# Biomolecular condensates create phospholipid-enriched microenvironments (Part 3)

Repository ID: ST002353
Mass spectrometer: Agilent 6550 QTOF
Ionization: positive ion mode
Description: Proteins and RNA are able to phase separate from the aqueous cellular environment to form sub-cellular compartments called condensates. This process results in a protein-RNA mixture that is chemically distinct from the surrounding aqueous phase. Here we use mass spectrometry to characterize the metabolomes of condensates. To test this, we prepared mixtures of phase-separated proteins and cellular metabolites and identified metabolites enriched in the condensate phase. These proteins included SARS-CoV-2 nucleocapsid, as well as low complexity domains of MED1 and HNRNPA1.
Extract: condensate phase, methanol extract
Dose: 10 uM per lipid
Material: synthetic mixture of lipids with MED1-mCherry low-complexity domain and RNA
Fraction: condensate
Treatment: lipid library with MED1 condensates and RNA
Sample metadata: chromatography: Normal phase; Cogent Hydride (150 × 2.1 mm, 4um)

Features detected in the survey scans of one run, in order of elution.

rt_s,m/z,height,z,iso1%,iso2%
181,241.227,1.9e4,-,-,-
181,291.275,1.8e4,-,-,-
182,223.216,3.0e4,-,-,-
183,209.165,2.2e4,-,-,-
183,237.232,2.2e4,-,-,-
183,166.134,1.6e4,-,-,-
184,122.106,1.6e4,-,-,-
185,132.075,4.5e4,-,-,-
185,546.390,4.3e4,-,-,-
185,261.099,4.2e4,-,-,-
185,460.284,3.5e4,-,-,-
185,260.176,3.5e4,-,-,-
185,208.181,1.7e4,-,-,-
186,259.141,5.9e4,-,-,-
186,351.236,1.8e4,-,-,-
186,213.197,1.7e4,-,-,-
187,279.217,6.6e4,-,-,-
187,278.204,4.5e4,-,-,-
187,219.185,2.8e4,-,-,-
187,170.128,2.6e4,-,-,-
187,315.230,1.8e4,-,-,-
188,159.089,5.8e4,-,-,-
188,247.103,3.8e4,-,-,-
188,143.091,3.3e4,-,-,-
188,367.244,2.9e4,-,-,-
188,426.279,2.8e4,-,-,-
189,488.351,5.9e4,-,-,-
189,131.091,4.5e4,-,-,-
189,292.125,3.5e4,-,-,-
189,89.078,2.0e4,-,-,-
189,344.188,1.7e4,-,-,-
191,331.063,2.0e4,-,-,-
192,266.222,4.0e4,-,-,-
192,854.585,2.6e4,-,-,-
192,177.098,2.1e4,-,-,-
192,356.239,2.1e4,-,-,-
192,355.241,1.6e4,-,-,-
194,876.663,3.6e4,1,47,-
194,474.299,2.1e4,-,-,-
195,1036.770,2.2e4,-,-,-
196,245.121,5.1e4,-,-,-
196,297.201,4.4e4,-,-,-
196,167.101,2.8e4,-,-,-
196,430.269,2.5e4,-,-,-
196,258.189,2.4e4,-,-,-
196,512.347,1.7e4,-,-,-
198,355.164,1.7e4,-,-,-
200,167.096,2.3e4,-,-,-
201,177.114,2.9e4,-,-,-
201,284.209,2.4e4,-,-,-
201,270.194,1.7e4,-,-,-
202,268.107,1.8e4,-,-,-
203,403.242,2.4e4,-,-,-
204,208.172,1.8e4,-,-,-
205,648.455,2.2e4,-,-,-
207,744.555,2.0e4,-,-,-
208,296.173,3.8e4,-,-,-
208,930.191,3.0e4,-,-,-
208,590.413,3.0e4,-,-,-
208,454.305,2.6e4,-,-,-
209,344.174,1.6e4,-,-,-
211,237.222,1.9e4,-,-,-
212,266.212,4.6e4,-,-,-
212,396.261,4.1e4,-,-,-
212,190.091,2.0e4,-,-,-
212,149.024,1.6e4,-,-,-
213,338.219,5.5e4,-,-,-
213,131.082,5.1e4,-,-,-
213,532.370,4.2e4,-,-,-
213,716.524,4.1e4,1,43,-
213,280.179,3.6e4,-,-,-
213,504.303,2.4e4,-,-,-
214,307.114,5.8e4,-,-,-
214,400.256,1.8e4,-,-,-
215,359.248,1.7e4,-,-,-
217,220.171,4.2e4,-,-,-
217,920.688,3.4e4,1,51,-
217,331.261,2.4e4,-,-,-
218,159.113,1.7e4,-,-,-
219,688.487,2.8e4,-,-,-
220,474.328,5.3e4,-,-,-
220,630.443,3.8e4,1,45,-
220,690.506,2.4e4,-,-,-
220,209.161,1.7e4,-,-,-
222,60.045,4.4e4,-,-,-
222,122.097,2.3e4,-,-,-
224,265.166,6.9e4,-,-,-
225,416.286,6.6e4,-,-,-
225,572.401,5.2e4,1,38,-
226,403.232,1.6e4,-,-,-
227,287.147,1.7e4,-,-,-
228,399.278,2.0e4,-,-,-
229,457.321,2.5e4,-,-,-
229,314.218,1.9e4,-,-,-
230,381.249,2.9e4,-,-,-
231,345.192,1.9e4,-,-,-
231,177.112,1.8e4,-,-,-
233,341.227,2.0e4,-,-,-
234,878.642,5.2e4,1,50,-
235,323.207,6.9e4,-,-,-
